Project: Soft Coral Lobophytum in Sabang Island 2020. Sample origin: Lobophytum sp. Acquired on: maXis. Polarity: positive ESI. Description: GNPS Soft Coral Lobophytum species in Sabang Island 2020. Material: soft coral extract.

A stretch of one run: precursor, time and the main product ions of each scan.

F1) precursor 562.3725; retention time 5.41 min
(86.0630 2)
(104.0766 60)
(105.0799 3)
(132.0751 20)
(133.0775 1)
(562.3721 100)

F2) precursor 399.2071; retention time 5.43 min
(133.0732 3)
(140.9987 1)
(189.1062 1)
(211.0461 2)
(309.1396 3)
(311.1250 1)
(327.1524 3)
(337.1649 10)
(338.1721 4)
(339.1819 28)
(340.1862 6)
(353.1328 2)
(397.1927 2)
(399.2074 100)

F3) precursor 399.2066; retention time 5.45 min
(133.0731 2)
(133.9431 1)
(159.0971 2)
(309.1426 2)
(327.1516 2)
(337.1674 8)
(338.1706 3)
(339.1837 24)
(340.1852 7)
(341.1931 2)
(345.1704 2)
(357.1902 1)
(397.1895 3)
(399.2063 100)

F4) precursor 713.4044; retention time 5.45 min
(337.1673 43)
(338.1705 9)
(339.1820 8)
(397.1909 4)
(399.2068 100)
(400.2115 22)
(401.2151 5)
(403.2393 2)

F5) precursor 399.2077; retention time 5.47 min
(133.0735 4)
(157.0770 2)
(179.0187 2)
(185.1096 2)
(205.0623 2)
(312.9103 2)
(337.1670 7)
(338.1683 4)
(339.1820 19)
(340.1815 7)
(355.1726 2)
(371.1422 2)
(397.1920 3)
(399.2077 100)

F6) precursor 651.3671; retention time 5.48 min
(337.1671 100)
(338.1715 18)
(339.1819 27)
(340.1845 3)
(341.2004 4)
(611.4099 6)

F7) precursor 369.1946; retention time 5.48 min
(129.0449 2)
(131.0627 2)
(133.0740 3)
(135.0553 2)
(145.0713 2)
(159.0498 2)
(161.1139 2)
(189.1052 2)
(223.0747 1)
(275.1512 2)
(309.1541 2)
(311.9417 2)
(331.9391 2)
(369.1938 100)

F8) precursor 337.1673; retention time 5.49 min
(85.0310 3)
(91.0196 3)
(93.0375 4)
(107.0539 6)
(119.0597 4)
(133.0726 3)
(135.0537 3)
(140.8932 3)
(173.0770 4)
(173.1109 3)
(191.0812 3)
(197.1132 4)
(239.0925 5)
(337.1659 100)

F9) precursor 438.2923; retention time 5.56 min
(104.0777 25)
(180.9335 10)
(266.2682 78)
(267.2748 20)
(284.2838 26)
(321.1700 38)
(322.1708 12)
(359.1808 12)
(375.1744 11)
(381.1959 100)
(382.1989 13)
(393.1863 17)
(399.2078 29)
(436.2730 10)

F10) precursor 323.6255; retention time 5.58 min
(137.0336 27)
(171.0713 23)
(180.0771 85)
(189.0828 79)
(241.0940 26)
(243.0860 46)
(248.1082 57)
(249.0869 49)
(255.0964 38)
(257.0846 46)
(264.0933 55)
(271.1105 46)
(294.1154 100)
(301.1242 45)

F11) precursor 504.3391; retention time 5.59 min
(104.0759 20)
(146.9578 7)
(184.0516 4)
(294.1154 2)
(322.1979 2)
(341.1707 3)
(359.1856 2)
(401.2291 2)
(445.2640 100)
(446.2662 24)
(447.2697 6)
(504.3392 9)

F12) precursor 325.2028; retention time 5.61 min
(131.0589 11)
(137.0345 9)
(180.0766 22)
(189.0849 9)
(213.0720 12)
(235.0909 9)
(241.0956 11)
(243.0876 9)
(248.1020 11)
(249.1133 9)
(257.0846 9)
(287.1163 14)
(301.1203 9)
(325.2039 100)
